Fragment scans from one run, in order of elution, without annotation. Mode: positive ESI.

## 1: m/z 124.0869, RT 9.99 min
Vs [> 70 %]: 124.088
M [10–30 %]: 96.044

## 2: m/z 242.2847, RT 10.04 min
Vs [> 70 %]: 242.286
M [10–30 %]: 121.078 225.145 236.877
W [≤ 10 %]: 205.116

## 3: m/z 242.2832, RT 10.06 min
Vs [> 70 %]: 242.284
M [10–30 %]: 189.087

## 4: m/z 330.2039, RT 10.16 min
Vs [> 70 %]: 124.088 207.123
S [30–70 %]: 165.113 230.138
M [10–30 %]: 84.045 148.085 211.064 214.875 232.116 326.915

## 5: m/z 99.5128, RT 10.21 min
Vs [> 70 %]: 88.005 97.009
M [10–30 %]: 80.001 89.003 92.945
W [≤ 10 %]: 95.927

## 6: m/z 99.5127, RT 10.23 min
Vs [> 70 %]: 97.010
M [10–30 %]: 88.005 96.010 98.008
W [≤ 10 %]: 79.996 87.004 89.003

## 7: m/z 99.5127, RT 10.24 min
Vs [> 70 %]: 97.010
S [30–70 %]: 96.009
M [10–30 %]: 87.005 88.005 98.007
W [≤ 10 %]: 93.949

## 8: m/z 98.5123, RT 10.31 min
Vs [> 70 %]: 96.009
S [30–70 %]: 87.005
M [10–30 %]: 86.007 97.008
W [≤ 10 %]: 77.001 79.015 87.091 90.949 96.109

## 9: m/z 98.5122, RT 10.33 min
Vs [> 70 %]: 96.011
S [30–70 %]: 87.004

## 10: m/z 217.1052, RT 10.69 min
Vs [> 70 %]: 217.106
M [10–30 %]: 96.072 114.970 115.956 132.942 149.959 163.925 179.917 193.997 214.923

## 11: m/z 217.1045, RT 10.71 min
Vs [> 70 %]: 217.103
M [10–30 %]: 119.002 128.951 129.999 140.984 147.030 153.954 173.894 184.820 203.108

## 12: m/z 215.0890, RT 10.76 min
Vs [> 70 %]: 215.089
S [30–70 %]: 203.938
M [10–30 %]: 146.017 147.983 167.958 206.887 212.936
W [≤ 10 %]: 114.974 172.955 177.978

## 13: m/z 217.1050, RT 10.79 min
Vs [> 70 %]: 142.953 148.994 153.955 167.021 175.983 192.959
S [30–70 %]: 131.975 149.937 151.943 176.922

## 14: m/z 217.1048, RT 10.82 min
Vs [> 70 %]: 217.104
M [10–30 %]: 123.020 138.054 187.914 190.935 194.046 207.893 210.999
W [≤ 10 %]: 140.952 165.995

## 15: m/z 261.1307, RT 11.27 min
Vs [> 70 %]: 261.129
M [10–30 %]: 242.912 259.117
W [≤ 10 %]: 145.873 175.975 191.982 227.140 239.076 248.980 256.012

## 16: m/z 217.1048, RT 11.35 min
Vs [> 70 %]: 217.104
M [10–30 %]: 92.901 151.937
W [≤ 10 %]: 132.946 132.971 166.946 184.962 202.965

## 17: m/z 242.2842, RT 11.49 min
Vs [> 70 %]: 242.286
M [10–30 %]: 85.101 90.062 226.060
W [≤ 10 %]: 89.054 226.179 226.943

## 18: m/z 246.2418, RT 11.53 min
Vs [> 70 %]: 165.120 185.113 209.949
S [30–70 %]: 107.086 187.187 228.236

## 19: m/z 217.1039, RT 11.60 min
Vs [> 70 %]: 217.103
M [10–30 %]: 181.070 201.109
W [≤ 10 %]: 214.981

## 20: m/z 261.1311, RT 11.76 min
Vs [> 70 %]: 261.131
W [≤ 10 %]: 147.066 259.109

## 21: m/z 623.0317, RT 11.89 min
Vs [> 70 %]: 245.936 623.033
S [30–70 %]: 246.919 247.932 290.929 393.970 540.006
M [10–30 %]: 331.954 476.002 477.987

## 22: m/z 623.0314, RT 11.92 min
Vs [> 70 %]: 245.937 623.032
S [30–70 %]: 212.916 246.920 247.933 289.943 475.989 477.991 540.001 558.020

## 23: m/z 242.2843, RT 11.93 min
Vs [> 70 %]: 242.288
W [≤ 10 %]: 85.101 109.103 206.084 220.875

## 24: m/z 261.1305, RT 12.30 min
Vs [> 70 %]: 261.131
W [≤ 10 %]: 120.084 201.112 209.882

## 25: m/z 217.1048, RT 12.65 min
Vs [> 70 %]: 217.107
M [10–30 %]: 88.076 151.936
W [≤ 10 %]: 92.900 151.920 178.976

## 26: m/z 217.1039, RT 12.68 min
Vs [> 70 %]: 217.105
M [10–30 %]: 103.959 109.972 133.929 151.934
W [≤ 10 %]: 97.065 135.860

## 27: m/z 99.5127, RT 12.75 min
Vs [> 70 %]: 96.009
S [30–70 %]: 87.004 97.010
M [10–30 %]: 77.998 90.949 98.007
W [≤ 10 %]: 74.938 87.068 90.009 97.063

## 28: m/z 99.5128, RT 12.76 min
Vs [> 70 %]: 97.010
S [30–70 %]: 87.004 96.011
M [10–30 %]: 88.005
W [≤ 10 %]: 74.938 77.998 78.998 92.949 96.135 98.011

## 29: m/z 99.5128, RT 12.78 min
Vs [> 70 %]: 96.010 97.010
S [30–70 %]: 87.004
M [10–30 %]: 88.004
W [≤ 10 %]: 74.938 83.997 97.038 98.005

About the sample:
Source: Homo sapiens
MS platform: maXis
Preparation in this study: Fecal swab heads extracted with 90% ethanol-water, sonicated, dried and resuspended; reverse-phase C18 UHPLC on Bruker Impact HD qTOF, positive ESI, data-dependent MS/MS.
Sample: extract: 90% ethanol-water; material: feces (swab extract)
Project: AMG Veg 500 09222016
